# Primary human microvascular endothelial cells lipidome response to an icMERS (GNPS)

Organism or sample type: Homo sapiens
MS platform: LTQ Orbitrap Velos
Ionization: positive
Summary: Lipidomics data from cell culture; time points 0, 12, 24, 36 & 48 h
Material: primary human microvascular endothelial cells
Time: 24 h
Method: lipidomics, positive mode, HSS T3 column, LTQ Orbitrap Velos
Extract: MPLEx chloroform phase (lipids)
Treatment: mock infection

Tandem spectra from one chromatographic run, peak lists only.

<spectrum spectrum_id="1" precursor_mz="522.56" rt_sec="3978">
<peak_mz>504.607 505.568 200.236 294.330 268.318 266.311 270.294 272.289 368.420</peak_mz>
<h>100 25 22 16 15 9 8 7 5</h>
</spectrum>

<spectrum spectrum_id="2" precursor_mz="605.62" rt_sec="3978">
<peak_mz>109.101 149.132 123.117 97.101 95.085 111.116 587.610 137.132 125.096 265.252 191.179 121.101 125.132 135.117 107.085 569.601 163.148 165.163 155.117 177.164 167.143 127.111</peak_mz>
<h>100 70 64 57 54 45 44 36 31 31 31 27 26 24 19 18 17 16 15 14 13 11</h>
</spectrum>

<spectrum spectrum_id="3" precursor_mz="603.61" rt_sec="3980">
<peak_mz>585.625 519.589 449.491 435.462 463.482 567.675 477.562 421.461 505.554 407.420 379.393 393.444 491.530 365.388 337.349 533.603 547.616 351.357 323.363 557.742 309.297 295.262</peak_mz>
<h>100 12 11 11 11 11 10 10 9 8 8 8 8 7 6 6 6 6 5 5 5 5</h>
</spectrum>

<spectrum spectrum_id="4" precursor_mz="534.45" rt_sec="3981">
<peak_mz>516.563 517.538 268.262 515.598 504.609 498.477 478.570 266.285 308.358 499.539 490.543 476.348 366.371 391.466 123.134 492.502 238.231 452.523 488.655 165.210 322.688 506.772</peak_mz>
<h>100 36 16 14 11 9 9 8 7 7 6 6 6 4 4 4 4 4 3 3 3 3</h>
</spectrum>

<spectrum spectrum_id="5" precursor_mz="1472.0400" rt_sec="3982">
<peak_mz>873.597 847.490 897.589 871.602 899.729 599.698 875.702 601.666 573.587 849.639 625.708 597.591 881.654 853.547 855.479 874.678 850.759 623.555 1454.593 851.653 848.560 844.912</peak_mz>
<h>100 68 54 45 38 35 32 21 20 19 19 18 13 13 8 7 7 6 6 6 6 5</h>
</spectrum>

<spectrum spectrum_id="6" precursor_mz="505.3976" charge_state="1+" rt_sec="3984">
<peak_mz>488.481 487.585 151.127 379.452 421.496 309.258 123.083 165.195 337.342 323.323 351.426 267.265 109.051 193.212 264.291 393.452 435.489 407.480 486.707 362.359 449.501 361.417</peak_mz>
<h>100 78 18 13 12 12 12 11 10 10 10 9 9 8 8 8 7 7 7 6 6 6</h>
</spectrum>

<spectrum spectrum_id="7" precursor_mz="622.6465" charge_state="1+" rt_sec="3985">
<peak_mz>622.648 323.330 267.268 604.639 593.642 300.326 310.310 324.335 295.299 356.388 352.393 296.330 366.372 268.271 594.647 109.101 605.641 95.085 592.637 338.341</peak_mz>
<h>100 31 19 4 2 2 2 2 1 1 1 1 1 1 1 1 1 1 1 1</h>
</spectrum>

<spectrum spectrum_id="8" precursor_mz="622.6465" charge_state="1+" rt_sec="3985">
<peak_mz>323.392 604.768 267.304 605.722 300.340 593.761 310.369 603.850 295.344 592.765 594.749 324.386 328.362 366.416 587.675</peak_mz>
<h>100 44 43 10 8 8 6 4 4 3 2 2 2 2 2</h>
</spectrum>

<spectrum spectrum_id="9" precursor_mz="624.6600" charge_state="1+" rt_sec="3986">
<peak_mz>356.440 300.342 324.364 323.378 606.659 267.306 605.678 268.314 325.373 328.384 301.373 357.428 296.337 338.385 607.653 588.685 282.332 352.417</peak_mz>
<h>100 97 50 38 36 24 20 18 8 6 5 5 5 4 4 3 3 3</h>
</spectrum>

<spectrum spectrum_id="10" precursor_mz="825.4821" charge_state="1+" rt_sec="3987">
<peak_mz>184.073 713.430 769.493 657.368 185.076 587.290 643.353 124.999 123.116 109.100 807.786 95.085 699.403 563.323 264.267</peak_mz>
<h>100 77 49 10 9 7 5 4 1 1 1 1 1 1 1</h>
</spectrum>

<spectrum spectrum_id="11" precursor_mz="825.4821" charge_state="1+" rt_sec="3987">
<peak_mz>808.394 769.568 451.485 713.518 699.507 807.063 184.062 767.850 766.728 765.913 809.063 805.927 789.931 781.889</peak_mz>
<h>100 99 77 11 11 10 7 4 2 2 2 1 1 1</h>
</spectrum>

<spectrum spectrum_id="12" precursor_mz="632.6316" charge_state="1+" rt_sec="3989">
<peak_mz>614.679 602.688 282.316 615.579</peak_mz>
<h>100 17 7 1</h>
</spectrum>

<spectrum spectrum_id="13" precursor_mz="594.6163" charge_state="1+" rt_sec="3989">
<peak_mz>267.268 295.299 239.236 323.330 576.604 328.357 356.388 300.325 95.085 109.101 272.295 123.117 97.101 130.086 155.117 111.116 536.573</peak_mz>
<h>100 88 64 44 8 4 3 3 3 2 2 2 2 1 1 1 1</h>
</spectrum>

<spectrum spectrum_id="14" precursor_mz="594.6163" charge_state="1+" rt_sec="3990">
<peak_mz>267.287 295.319 577.595 323.337 239.226 576.674 328.399 300.341 356.393 559.602 272.286 536.728 481.579 575.747 367.373 353.429 325.375 283.315 339.388 310.386 269.294 548.729</peak_mz>
<h>100 100 61 58 48 32 18 14 13 10 5 4 3 3 2 2 2 2 2 2 2 2</h>
</spectrum>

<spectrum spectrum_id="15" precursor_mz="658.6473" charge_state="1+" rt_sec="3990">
<peak_mz>640.672 264.276 628.655 282.291 292.319 641.419 394.403 436.423</peak_mz>
<h>100 57 14 5 4 3 3 2</h>
</spectrum>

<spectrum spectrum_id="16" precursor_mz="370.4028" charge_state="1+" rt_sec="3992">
<peak_mz>353.412 85.106 324.360</peak_mz>
<h>100 34 18</h>
</spectrum>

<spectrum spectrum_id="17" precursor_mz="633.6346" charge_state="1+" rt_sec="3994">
<peak_mz>616.690 265.300 264.331 615.896 604.686 266.252 283.312 282.310 603.816 369.403 617.395 614.798 268.295 370.406 368.422 284.284 606.773 252.275 253.319</peak_mz>
<h>100 43 32 17 15 15 4 4 3 3 3 2 2 2 1 1 1 1 1</h>
</spectrum>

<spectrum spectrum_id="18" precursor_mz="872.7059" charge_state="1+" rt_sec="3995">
<peak_mz>184.031 687.690 854.941 854.028 855.728 634.608 813.817 812.937 814.918 616.631 838.003 688.586 836.992 478.344 496.487</peak_mz>
<h>100 81 14 6 4 4 3 2 2 1 1 1 1 1 1</h>
</spectrum>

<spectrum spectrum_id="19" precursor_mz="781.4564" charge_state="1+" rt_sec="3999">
<peak_mz>407.425 389.384 764.445 340.012 763.602 725.747 195.173 333.355 762.525</peak_mz>
<h>100 39 21 17 8 2 1 1 1</h>
</spectrum>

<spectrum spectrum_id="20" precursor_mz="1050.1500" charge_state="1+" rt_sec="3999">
<peak_mz>525.579 526.582 524.576 527.585 268.299 296.331 297.334 269.303 507.569 508.573 506.566</peak_mz>
<h>100 58 49 7 4 4 3 3 3 1 1</h>
</spectrum>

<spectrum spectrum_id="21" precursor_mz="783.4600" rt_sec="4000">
<peak_mz>407.417 409.461 408.450 765.859 389.450 391.447 766.541 390.459 342.026 339.998 764.662 341.062 726.756 392.289 481.455 184.121 725.867 724.795 642.822 747.861 393.426 723.670</peak_mz>
<h>100 87 74 68 51 46 40 33 20 19 15 9 8 5 5 4 4 3 3 3 3 3</h>
</spectrum>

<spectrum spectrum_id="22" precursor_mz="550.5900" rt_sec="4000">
<peak_mz>300.371 532.634 533.624 284.322 294.356 296.364 531.640 267.319 452.514</peak_mz>
<h>100 82 31 20 20 13 12 8 7</h>
</spectrum>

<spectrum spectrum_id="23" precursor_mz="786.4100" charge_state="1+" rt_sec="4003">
<peak_mz>474.375 184.081 768.752 392.345 767.847 395.401 699.646 313.299 645.739 364.261 448.413 476.495 409.477 725.852 727.869 769.656 408.461 410.439 750.828 728.793 749.837 390.369</peak_mz>
<h>100 85 70 67 64 21 17 13 12 12 10 10 10 8 8 7 7 7 7 7 6 5</h>
</spectrum>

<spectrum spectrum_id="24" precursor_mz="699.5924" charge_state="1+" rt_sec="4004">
<peak_mz>429.347 357.314 681.631 375.277 269.295 447.366 385.432 411.345 251.260 641.717</peak_mz>
<h>100 47 47 15 5 4 3 1 1 1</h>
</spectrum>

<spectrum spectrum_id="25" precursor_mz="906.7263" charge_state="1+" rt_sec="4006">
<peak_mz>184.048 765.729 855.803 871.834 888.887 620.553 563.602 615.565 633.599 887.881 889.857 853.856 524.692 846.818 847.594 723.805 564.625 589.638 729.637 872.851 850.701 575.578</peak_mz>
<h>100 27 19 17 16 11 7 7 6 6 5 5 4 4 4 4 4 3 3 3 3 3</h>
</spectrum>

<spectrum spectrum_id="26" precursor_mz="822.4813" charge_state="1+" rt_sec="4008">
<peak_mz>605.696 549.461 804.842 184.123 495.526 577.482 467.518 521.530 805.886 523.489 633.670 787.751 681.716 804.033 766.901 551.518 779.588 563.597 535.645 711.896 682.751 811.398</peak_mz>
<h>100 79 76 68 63 60 50 48 46 29 26 24 23 22 13 13 10 10 9 9 8 8</h>
</spectrum>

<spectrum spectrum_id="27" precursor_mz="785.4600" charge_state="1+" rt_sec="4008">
<peak_mz>409.388 767.801 408.419 391.422 768.462 766.806 407.392 410.469 183.938 411.438 389.455 393.349 342.013 392.444 343.068 727.819 726.751 749.894 725.863 669.721 711.883 729.526</peak_mz>
<h>100 73 56 43 42 24 20 17 15 13 13 13 12 10 9 8 6 6 5 5 4 4</h>
</spectrum>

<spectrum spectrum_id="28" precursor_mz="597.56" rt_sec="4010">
<peak_mz>201.118 173.088 579.596 578.648 243.137 580.634 285.247 219.081 145.063 158.099 261.110 187.173 296.370 541.525 311.326 324.378 519.444 159.159 564.638 550.831 328.371 527.493</peak_mz>
<h>100 28 22 15 14 13 11 8 8 6 5 5 4 4 3 3 3 3 3 3 3 3</h>
</spectrum>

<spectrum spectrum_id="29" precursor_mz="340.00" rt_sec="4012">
<peak_mz>340.004 276.042 130.991 196.983 218.985 121.019 263.011 104.016 91.008 105.024 216.989 124.022 168.988 230.021 118.991 309.992 107.054</peak_mz>
<h>100 28 22 7 4 3 2 2 2 2 1 1 1 1 1 1 1</h>
</spectrum>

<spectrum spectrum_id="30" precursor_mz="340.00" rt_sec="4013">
<peak_mz>276.066 322.396 219.006 263.046 104.090 321.258 280.268 196.984 265.262 124.130 268.292 169.148 307.947 284.345 277.093 164.215 225.173 325.267 281.111 208.209 211.103 254.249</peak_mz>
<h>100 24 20 15 14 5 5 4 4 4 4 3 2 2 2 1 1 1 1 1 1 1</h>
</spectrum>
